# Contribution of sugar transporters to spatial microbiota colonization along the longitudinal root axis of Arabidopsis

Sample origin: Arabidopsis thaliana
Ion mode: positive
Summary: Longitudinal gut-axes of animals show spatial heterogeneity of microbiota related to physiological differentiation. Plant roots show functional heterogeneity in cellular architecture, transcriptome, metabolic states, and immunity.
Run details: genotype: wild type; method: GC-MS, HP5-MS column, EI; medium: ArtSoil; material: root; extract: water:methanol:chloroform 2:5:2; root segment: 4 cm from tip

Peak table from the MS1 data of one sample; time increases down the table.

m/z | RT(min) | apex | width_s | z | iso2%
129.035 | 8.34 | 5.7e3 | 1 | - | -
67.052 | 8.34 | 2.3e3 | 2 | - | -
228.062 | 8.36 | 5.8e3 | 1 | - | -
110.019 | 8.36 | 3.8e3 | 2 | - | -
207.029 | 8.36 | 2.3e3 | 5 | - | -
131.084 | 8.38 | 6.2e3 | 1 | - | -
103.018 | 8.39 | 2.8e3 | 1 | - | -
186.092 | 8.39 | 2.4e3 | 2 | 1 | -
131.082 | 8.42 | 3.6e3 | 3 | - | -
143.085 | 8.42 | 2.6e3 | 1 | - | -
86.041 | 8.44 | 1.2e4 | 2 | - | -
100.056 | 8.44 | 1.2e4 | 2 | - | -
133.046 | 8.44 | 5.2e3 | 2 | - | -
262.143 | 8.44 | 3.0e3 | 2 | - | -
73.123 | 8.45 | 3.0e3 | 2 | - | -
259.074 | 8.45 | 4.2e3 | 2 | 1 | -
158.133 | 8.50 | 7.7e3 | 1 | - | -
71.084 | 8.51 | 1.0e4 | 1 | - | -
69.068 | 8.51 | 3.2e3 | 3 | - | -
70.075 | 8.51 | 2.8e3 | 2 | - | -
85.099 | 8.51 | 6.9e3 | 2 | - | -
373.083 | 8.53 | 1.4e4 | 1 | 1 | 21
160.983 | 8.53 | 7.0e3 | 2 | - | -
88.030 | 8.53 | 2.5e3 | 1 | - | -
122.967 | 8.53 | 1.8e4 | 1 | - | -
318.087 | 8.53 | 1.8e4 | 1 | 1 | -
106.967 | 8.53 | 1.7e4 | 1 | - | -
175.057 | 8.53 | 1.6e4 | 1 | 1 | -
70.022 | 8.53 | 1.6e4 | 1 | - | -
85.045 | 8.53 | 1.4e4 | 1 | - | -
145.048 | 8.53 | 1.4e4 | 1 | - | -
223.073 | 8.53 | 1.4e4 | 1 | - | -
88.951 | 8.53 | 1.4e4 | 1 | - | -
87.060 | 8.53 | 1.4e4 | 1 | - | -
181.953 | 8.53 | 1.3e4 | 1 | - | -
159.062 | 8.53 | 1.3e4 | 1 | - | -
116.061 | 8.53 | 1.2e4 | 1 | - | -
113.031 | 8.53 | 1.2e4 | 1 | - | -
60.030 | 8.53 | 1.1e4 | 1 | - | -
130.069 | 8.53 | 1.1e4 | 2 | - | -
119.995 | 8.53 | 1.1e4 | 1 | - | -
229.027 | 8.53 | 1.0e4 | 1 | - | -
91.052 | 8.53 | 9.5e3 | 1 | - | -
179.971 | 8.53 | 8.1e3 | 1 | - | -
90.941 | 8.53 | 7.4e3 | 1 | - | -
86.973 | 8.53 | 7.1e3 | 1 | - | -
287.034 | 8.53 | 6.6e3 | 1 | - | -
137.973 | 8.53 | 6.5e3 | 1 | - | -
251.981 | 8.53 | 6.1e3 | 1 | - | -
138.981 | 8.53 | 6.0e3 | 1 | - | -
174.086 | 8.53 | 5.8e3 | 1 | - | -
163.968 | 8.53 | 5.8e3 | 1 | - | -
128.063 | 8.53 | 5.6e3 | 1 | - | -
73.330 | 8.53 | 5.2e3 | 1 | - | -
297.050 | 8.53 | 5.1e3 | 2 | - | -
63.001 | 8.53 | 4.3e3 | 2 | - | -
87.022 | 8.53 | 4.2e3 | 1 | - | -
263.126 | 8.53 | 3.9e3 | 1 | - | -
197.983 | 8.53 | 3.8e3 | 1 | - | -
307.549 | 8.53 | 3.6e3 | 1 | - | -
108.954 | 8.53 | 3.5e3 | 1 | - | -
224.054 | 8.53 | 3.4e3 | 1 | - | -
162.051 | 8.53 | 3.2e3 | 1 | - | -
143.037 | 8.53 | 3.2e3 | 1 | - | -
160.063 | 8.53 | 3.1e3 | 1 | - | -
359.035 | 8.53 | 3.0e3 | 1 | - | -
99.022 | 8.53 | 3.0e3 | 1 | - | -
73.393 | 8.53 | 2.8e3 | 1 | - | -
62.011 | 8.53 | 2.8e3 | 1 | - | -
168.957 | 8.53 | 2.5e3 | 1 | - | -
326.958 | 8.53 | 2.5e3 | 2 | - | -
71.030 | 8.54 | 1.9e4 | 1 | - | -
76.028 | 8.54 | 1.6e4 | 2 | - | -
239.063 | 8.54 | 1.2e4 | 1 | 1 | -
177.982 | 8.54 | 1.0e4 | 1 | - | -
103.969 | 8.54 | 9.1e3 | 1 | - | -
175.002 | 8.54 | 8.0e3 | 1 | - | -
175.978 | 8.54 | 8.0e3 | 1 | - | -
107.012 | 8.54 | 7.6e3 | 2 | - | -
66.020 | 8.54 | 7.1e3 | 2 | - | -
101.993 | 8.54 | 6.3e3 | 1 | - | -
154.985 | 8.54 | 5.8e3 | 1 | - | -
308.953 | 8.54 | 5.5e3 | 2 | - | -
121.982 | 8.54 | 5.2e3 | 2 | - | -
238.973 | 8.54 | 5.1e3 | 1 | - | -
178.069 | 8.54 | 4.8e3 | 1 | - | -
311.065 | 8.54 | 4.0e3 | 1 | - | -
317.244 | 8.54 | 3.9e3 | 2 | - | -
105.977 | 8.54 | 3.8e3 | 2 | - | -
198.969 | 8.54 | 3.8e3 | 2 | - | -
213.996 | 8.54 | 3.7e3 | 1 | - | -
237.048 | 8.54 | 3.5e3 | 2 | - | -
158.972 | 8.54 | 3.4e3 | 1 | - | -
106.012 | 8.54 | 3.1e3 | 2 | - | -
83.030 | 8.54 | 2.9e3 | 1 | - | -
282.029 | 8.54 | 2.6e3 | 1 | - | -
96.004 | 8.54 | 2.5e3 | 1 | - | -
134.508 | 8.54 | 2.4e3 | 1 | - | -
314.635 | 8.54 | 2.3e3 | 1 | - | -
160.986 | 8.54 | 6.8e3 | 2 | - | -
175.057 | 8.58 | 2.8e3 | 1 | - | -
71.084 | 8.61 | 3.4e3 | 2 | - | -
154.990 | 8.62 | 1.1e4 | 2 | 1 | -
164.978 | 8.62 | 2.5e3 | 1 | - | -
181.005 | 8.63 | 1.2e4 | 2 | 1 | 5
162.994 | 8.63 | 4.9e3 | 2 | - | -
136.979 | 8.63 | 2.9e3 | 2 | - | -
228.063 | 8.65 | 3.8e3 | 1 | - | -
183.044 | 8.66 | 3.5e3 | 1 | - | -
71.084 | 8.67 | 2.6e3 | 2 | - | -
341.012 | 8.68 | 6.1e3 | 2 | 1 | 27
341.010 | 8.68 | 6.4e3 | 2 | 1 | 26
429.080 | 8.68 | 3.4e3 | 2 | 1 | 38
231.082 | 8.69 | 2.9e3 | 2 | - | -
180.044 | 8.70 | 1.6e4 | 2 | 1 | 6
136.055 | 8.70 | 9.8e3 | 2 | - | -
106.027 | 8.70 | 4.3e3 | 2 | - | -
130.066 | 8.74 | 1.4e4 | 2 | - | -
117.071 | 8.74 | 8.1e3 | 2 | - | -
219.107 | 8.74 | 7.3e3 | 1 | - | -
146.096 | 8.74 | 4.1e3 | 1 | - | -
132.045 | 8.74 | 3.1e3 | 1 | - | -
158.133 | 8.74 | 5.7e3 | 1 | 1 | -
71.084 | 8.75 | 2.4e3 | 2 | - | -
342.014 | 8.80 | 5.3e3 | 2 | - | -
430.082 | 8.80 | 3.0e3 | 2 | - | -
69.068 | 8.81 | 3.1e3 | 2 | - | -
249.126 | 8.89 | 3.6e3 | 2 | - | -
86.041 | 8.89 | 1.1e4 | 1 | 1 | 5
276.121 | 8.89 | 6.6e3 | 1 | 1 | 13
133.046 | 8.89 | 5.1e3 | 2 | - | -
248.127 | 8.90 | 1.7e4 | 2 | - | -
100.055 | 8.90 | 6.0e3 | 1 | - | -
250.126 | 8.90 | 2.8e3 | 1 | - | -
69.068 | 8.90 | 3.0e3 | 2 | - | -
247.078 | 8.91 | 1.3e4 | 1 | - | -
172.053 | 8.91 | 5.1e3 | 1 | - | -
129.035 | 8.91 | 4.9e3 | 2 | - | -
173.059 | 8.91 | 2.7e3 | 1 | - | -
150.051 | 8.91 | 2.6e3 | 3 | - | -
434.078 | 8.97 | 3.0e3 | 2 | - | -
310.966 | 8.97 | 1.5e4 | 2 | 1 | 21
345.009 | 8.97 | 1.5e4 | 2 | 1 | 7
433.078 | 8.97 | 1.3e4 | 1 | 1 | 10
190.998 | 8.97 | 1.1e4 | 2 | - | -
250.967 | 8.97 | 1.1e4 | 2 | - | -
413.051 | 8.97 | 1.0e4 | 2 | 1 | 29
266.995 | 8.97 | 8.8e3 | 2 | - | -
248.984 | 8.97 | 8.8e3 | 2 | - | -
294.935 | 8.97 | 7.2e3 | 2 | 1 | 29
359.023 | 8.97 | 6.5e3 | 2 | 1 | 24
133.043 | 8.97 | 5.4e3 | 2 | - | -
397.020 | 8.97 | 4.8e3 | 2 | - | -
117.020 | 8.97 | 4.6e3 | 2 | - | -
323.001 | 8.97 | 4.6e3 | 2 | - | -
192.996 | 8.97 | 4.3e3 | 2 | - | -
308.959 | 8.97 | 4.0e3 | 2 | - | -
328.978 | 8.97 | 3.9e3 | 2 | 1 | -
222.934 | 8.97 | 3.9e3 | 2 | - | -
252.976 | 8.97 | 3.8e3 | 1 | - | -
236.950 | 8.97 | 3.6e3 | 2 | - | -
380.988 | 8.97 | 3.5e3 | 1 | 1 | -
326.139 | 8.97 | 3.4e3 | 1 | - | -
339.008 | 8.97 | 3.0e3 | 2 | - | -
399.029 | 8.97 | 2.9e3 | 2 | 1 | -
251.967 | 8.97 | 2.8e3 | 1 | - | -
191.998 | 8.97 | 2.6e3 | 2 | - | -
268.987 | 8.97 | 2.5e3 | 2 | - | -
263.000 | 8.97 | 2.3e3 | 2 | 1 | -
398.020 | 8.97 | 2.2e3 | 1 | - | -
414.049 | 8.97 | 3.6e3 | 2 | - | -
281.045 | 8.97 | 2.7e3 | 2 | - | -
249.983 | 8.97 | 2.4e3 | 1 | - | -
240.083 | 8.98 | 2.3e3 | 1 | 1 | -
69.068 | 9.01 | 3.6e3 | 3 | - | -
112.052 | 9.01 | 1.7e4 | 1 | 1 | -
224.104 | 9.01 | 1.6e4 | 1 | 1 | -
90.033 | 9.01 | 1.4e4 | 1 | - | -
78.022 | 9.01 | 1.3e4 | 1 | - | -
110.020 | 9.01 | 1.1e4 | 1 | - | -
267.109 | 9.01 | 1.0e4 | 1 | 1 | -
60.024 | 9.01 | 8.1e3 | 2 | - | -
132.060 | 9.01 | 7.5e3 | 1 | - | -
108.024 | 9.01 | 6.4e3 | 1 | 1 | -
71.084 | 9.01 | 5.7e3 | 2 | - | -
130.066 | 9.01 | 5.4e3 | 35 | - | -
131.039 | 9.01 | 4.3e3 | 1 | - | -
85.100 | 9.01 | 4.1e3 | 2 | 1 | -
83.071 | 9.01 | 3.3e3 | 1 | - | -
118.047 | 9.01 | 2.9e3 | 2 | - | -
204.098 | 9.01 | 2.9e3 | 2 | - | -
64.012 | 9.01 | 2.9e3 | 2 | - | -
120.060 | 9.01 | 2.6e3 | 1 | - | -
350.120 | 9.01 | 2.3e3 | 1 | - | -
142.101 | 9.01 | 2.3e3 | 1 | - | -
114.072 | 9.01 | 2.2e3 | 2 | - | -
98.039 | 9.01 | 2.2e3 | 1 | - | -
208.071 | 9.01 | 2.2e3 | 1 | 1 | -
223.096 | 9.01 | 4.6e3 | 1 | - | -
63.006 | 9.01 | 4.0e3 | 1 | - | -
185.107 | 9.01 | 3.8e3 | 1 | - | -
84.042 | 9.01 | 3.0e3 | 2 | - | -
150.051 | 9.01 | 2.8e3 | 2 | - | -
254.108 | 9.01 | 2.3e3 | 2 | 1 | -
68.050 | 9.01 | 2.2e3 | 1 | - | -
180.045 | 9.03 | 2.8e3 | 2 | 1 | -
140.029 | 9.11 | 2.4e3 | 1 | - | -
227.079 | 9.14 | 1.6e4 | 1 | 1 | 6
100.056 | 9.14 | 4.8e3 | 1 | - | -
186.053 | 9.14 | 3.9e3 | 2 | - | -
110.020 | 9.14 | 2.7e3 | 2 | - | -
202.068 | 9.15 | 4.2e3 | 1 | - | -
292.130 | 9.16 | 1.5e4 | 1 | 1 | 15
205.104 | 9.16 | 4.4e3 | 1 | - | -
133.045 | 9.16 | 3.9e3 | 1 | - | -
133.013 | 9.16 | 3.9e3 | 1 | - | -
103.055 | 9.16 | 3.3e3 | 2 | - | -
307.116 | 9.16 | 2.9e3 | 1 | - | -
102.048 | 9.16 | 2.8e3 | 2 | - | -
117.035 | 9.16 | 4.2e3 | 1 | - | -
117.068 | 9.16 | 2.6e3 | 1 | - | -
101.041 | 9.17 | 2.3e3 | 1 | - | -
341.012 | 9.18 | 3.6e3 | 2 | 1 | 23
285.101 | 9.20 | 9.3e3 | 2 | 1 | -
174.110 | 9.20 | 4.0e3 | 1 | - | -
134.041 | 9.20 | 1.6e4 | 2 | 1 | 4
86.041 | 9.20 | 3.0e3 | 1 | - | -
256.099 | 9.22 | 3.7e3 | 1 | - | -
241.078 | 9.23 | 7.5e3 | 1 | 1 | 8
99.025 | 9.23 | 5.3e3 | 1 | - | -
255.093 | 9.23 | 5.1e3 | 2 | - | -
147.171 | 9.23 | 2.7e3 | 4 | - | -
143.050 | 9.25 | 3.6e3 | 1 | - | -
341.011 | 9.27 | 2.9e3 | 2 | - | -
148.064 | 9.31 | 1.8e4 | 1 | - | -
131.033 | 9.31 | 1.0e4 | 1 | 1 | -
66.019 | 9.31 | 4.7e3 | 1 | - | -
445.129 | 9.33 | 2.6e3 | 1 | 1 | 12
221.080 | 9.33 | 1.6e4 | 2 | 1 | 13
281.045 | 9.33 | 9.2e3 | 2 | 1 | 19
355.063 | 9.33 | 8.4e3 | 1 | - | -
443.132 | 9.33 | 7.1e3 | 2 | - | -
444.132 | 9.33 | 3.8e3 | 2 | - | -
356.062 | 9.33 | 2.9e3 | 2 | - | -
267.993 | 9.33 | 2.5e3 | 1 | - | -
266.994 | 9.33 | 7.9e3 | 2 | - | -
184.037 | 9.33 | 2.4e3 | 12 | 1 | -
217.103 | 9.34 | 2.6e3 | 1 | 1 | -
81.068 | 9.38 | 7.1e3 | 2 | - | -
74.046 | 9.38 | 5.0e3 | 2 | - | -
132.055 | 9.38 | 3.3e3 | 1 | - | -
129.034 | 9.38 | 1.6e4 | 2 | - | -
131.047 | 9.38 | 1.1e4 | 1 | - | -
83.083 | 9.38 | 9.1e3 | 2 | - | -
61.010 | 9.38 | 3.8e3 | 2 | - | -
72.055 | 9.39 | 1.7e4 | 1 | - | -
71.047 | 9.39 | 1.0e4 | 1 | - | -
67.053 | 9.39 | 8.1e3 | 1 | - | -
71.083 | 9.39 | 6.7e3 | 2 | - | -
95.083 | 9.39 | 6.5e3 | 1 | - | -
113.094 | 9.39 | 5.5e3 | 1 | - | -
110.105 | 9.39 | 5.3e3 | 1 | - | -
84.091 | 9.39 | 4.4e3 | 1 | - | -
85.098 | 9.39 | 4.0e3 | 2 | - | -
85.061 | 9.39 | 3.5e3 | 1 | - | -
82.075 | 9.39 | 3.1e3 | 2 | - | -
96.091 | 9.39 | 2.8e3 | 1 | - | -
87.043 | 9.42 | 4.3e3 | 2 | - | -
192.979 | 9.42 | 2.9e3 | 2 | - | -
207.029 | 9.43 | 1.2e4 | 2 | 1 | 16
343.013 | 9.43 | 5.5e3 | 1 | 1 | 15
192.983 | 9.43 | 2.9e3 | 2 | - | -
241.078 | 9.43 | 2.3e3 | 2 | 1 | -
117.041 | 9.48 | 4.6e3 | 2 | - | -
132.030 | 9.48 | 3.7e3 | 2 | - | -
100.019 | 9.48 | 3.3e3 | 2 | - | -
144.047 | 9.48 | 2.5e3 | 1 | - | -
72.038 | 9.48 | 2.4e3 | 3 | - | -
278.139 | 9.48 | 1.4e4 | 1 | 1 | 14
132.081 | 9.48 | 8.6e3 | 2 | - | -
189.085 | 9.48 | 8.5e3 | 1 | - | -
131.034 | 9.48 | 8.1e3 | 2 | - | -
306.133 | 9.48 | 7.8e3 | 1 | 1 | 12
216.084 | 9.48 | 6.1e3 | 1 | - | -
114.071 | 9.48 | 4.3e3 | 1 | - | -
147.171 | 9.48 | 3.8e3 | 2 | - | -
190.084 | 9.48 | 3.5e3 | 1 | - | -
163.094 | 9.48 | 2.6e3 | 1 | - | -
103.055 | 9.48 | 2.4e3 | 2 | - | -
103.016 | 9.48 | 2.3e3 | 2 | - | -
156.118 | 9.52 | 8.0e3 | 2 | 1 | 6
221.081 | 9.52 | 3.3e3 | 2 | - | -
184.037 | 9.53 | 2.4e3 | 2 | - | -
82.065 | 9.57 | 2.3e3 | 2 | - | -
141.082 | 9.59 | 1.4e4 | 1 | 1 | -
82.065 | 9.62 | 2.3e3 | 2 | - | -
149.051 | 9.63 | 5.3e3 | 2 | - | -
240.082 | 9.68 | 3.3e3 | 1 | - | -
116.062 | 9.69 | 2.6e3 | 2 | - | -
233.133 | 9.69 | 2.3e3 | 2 | - | -
117.070 | 9.69 | 1.0e4 | 1 | - | -
306.144 | 9.69 | 8.6e3 | 1 | 1 | 16
221.081 | 9.69 | 6.1e3 | 2 | - | -
281.045 | 9.69 | 3.4e3 | 2 | - | -
234.108 | 9.70 | 3.7e3 | 1 | - | -
143.086 | 9.70 | 3.5e3 | 2 | - | -
217.102 | 9.75 | 2.3e3 | 2 | - | -
128.088 | 9.77 | 1.3e4 | 1 | - | -
130.066 | 9.77 | 1.2e4 | 2 | - | -
294.149 | 9.77 | 3.1e3 | 2 | - | -
100.056 | 9.78 | 1.1e4 | 1 | - | -
202.104 | 9.78 | 9.9e3 | 2 | - | -
129.062 | 9.78 | 9.0e3 | 2 | - | -
293.150 | 9.78 | 8.8e3 | 2 | - | -
86.041 | 9.78 | 7.6e3 | 1 | - | -
203.085 | 9.78 | 7.5e3 | 1 | - | -
221.103 | 9.78 | 7.3e3 | 1 | - | -
320.147 | 9.78 | 6.3e3 | 1 | 1 | 14
133.039 | 9.78 | 5.9e3 | 1 | - | -
132.034 | 9.78 | 5.7e3 | 2 | - | -
72.038 | 9.78 | 3.1e3 | 2 | - | -
204.091 | 9.78 | 2.8e3 | 2 | - | -
114.071 | 9.78 | 2.6e3 | 2 | - | -
191.090 | 9.78 | 2.4e3 | 1 | - | -
103.057 | 9.78 | 2.2e3 | 2 | - | -
71.085 | 9.78 | 1.0e4 | 1 | 1 | -
131.040 | 9.78 | 8.6e3 | 2 | - | -
85.099 | 9.78 | 6.5e3 | 1 | 1 | -
147.172 | 9.78 | 3.3e3 | 6 | 1 | -
69.068 | 9.78 | 2.7e3 | 2 | - | -
142.102 | 9.81 | 4.4e3 | 1 | - | -
174.093 | 9.82 | 3.1e3 | 1 | - | -
184.038 | 9.83 | 2.4e3 | 4 | - | -
261.094 | 9.87 | 2.9e3 | 2 | 1 | -
170.110 | 9.87 | 2.8e3 | 2 | - | -
149.053 | 9.87 | 1.3e4 | 2 | - | -
157.102 | 9.87 | 8.9e3 | 2 | - | -
129.069 | 9.87 | 4.3e3 | 2 | - | -
130.070 | 9.87 | 4.3e3 | 1 | - | -
155.087 | 9.87 | 3.9e3 | 2 | 1 | -
133.013 | 9.87 | 3.3e3 | 1 | - | -
103.055 | 9.87 | 2.8e3 | 2 | - | -
339.033 | 9.87 | 2.6e3 | 2 | 1 | -
158.089 | 9.87 | 2.5e3 | 1 | - | -
205.051 | 9.87 | 2.2e3 | 2 | - | -
266.996 | 9.87 | 1.7e4 | 1 | 1 | 21
355.066 | 9.87 | 1.5e4 | 1 | 1 | 26
443.135 | 9.87 | 9.4e3 | 2 | 1 | 32
201.165 | 9.91 | 2.2e3 | 2 | - | -
243.095 | 9.92 | 2.4e3 | 2 | - | -
103.056 | 10.02 | 4.8e3 | 1 | - | -
219.119 | 10.02 | 2.4e3 | 2 | - | -
362.117 | 10.05 | 2.3e3 | 2 | 1 | -
235.096 | 10.05 | 1.1e4 | 2 | - | -
136.036 | 10.05 | 4.2e3 | 2 | - | -
184.037 | 10.05 | 3.8e3 | 2 | 1 | -
144.062 | 10.05 | 2.9e3 | 1 | - | -
166.102 | 10.05 | 2.8e3 | 2 | - | -
117.070 | 10.05 | 2.5e3 | 2 | - | -
94.064 | 10.05 | 2.5e3 | 2 | - | -
236.104 | 10.05 | 8.9e3 | 2 | - | -
293.124 | 10.05 | 4.0e3 | 2 | 1 | -
110.021 | 10.05 | 2.3e3 | 2 | 1 | -
234.088 | 10.05 | 2.2e3 | 2 | - | -
131.034 | 10.08 | 6.2e3 | 6 | - | -
299.069 | 10.08 | 3.3e3 | 2 | 1 | 15
147.172 | 10.08 | 3.1e3 | 5 | - | -
74.046 | 10.09 | 7.7e3 | 2 | - | -
234.096 | 10.09 | 4.8e3 | 2 | - | -
61.010 | 10.09 | 4.0e3 | 2 | - | -
116.087 | 10.09 | 1.5e4 | 2 | - | -
117.036 | 10.09 | 9.5e3 | 2 | - | -
245.064 | 10.09 | 7.1e3 | 2 | 1 | 9
100.056 | 10.09 | 3.4e3 | 2 | - | -
144.047 | 10.09 | 2.8e3 | 2 | - | -
117.085 | 10.09 | 2.7e3 | 2 | - | -
70.027 | 10.09 | 2.5e3 | 2 | - | -
184.037 | 10.14 | 4.2e3 | 2 | 1 | -
210.999 | 10.14 | 2.7e3 | 2 | - | -
228.063 | 10.14 | 1.4e4 | 2 | 1 | -
110.020 | 10.14 | 4.3e3 | 2 | - | -
217.104 | 10.14 | 4.1e3 | 2 | - | -
248.129 | 10.16 | 6.2e3 | 1 | 1 | 11
174.110 | 10.16 | 4.9e3 | 1 | 1 | -
83.023 | 10.18 | 2.6e3 | 2 | - | -
114.064 | 10.19 | 2.8e3 | 3 | - | -
218.135 | 10.27 | 3.5e3 | 1 | 1 | -
257.098 | 10.30 | 2.5e3 | 1 | - | -
243.082 | 10.33 | 1.4e4 | 2 | 1 | 12
117.035 | 10.39 | 6.5e3 | 2 | - | -
229.158 | 10.39 | 5.3e3 | 1 | 1 | -
129.035 | 10.39 | 2.5e3 | 2 | - | -
252.057 | 10.46 | 3.8e3 | 2 | - | -
207.031 | 10.50 | 4.2e3 | 3 | - | -
142.066 | 10.53 | 4.0e3 | 2 | - | -
144.081 | 10.53 | 2.9e3 | 2 | - | -
117.035 | 10.54 | 2.4e3 | 3 | - | -
255.081 | 10.59 | 5.9e3 | 2 | 1 | 20
71.072 | 10.60 | 1.0e4 | 2 | - | -
72.079 | 10.60 | 8.7e3 | 2 | - | -
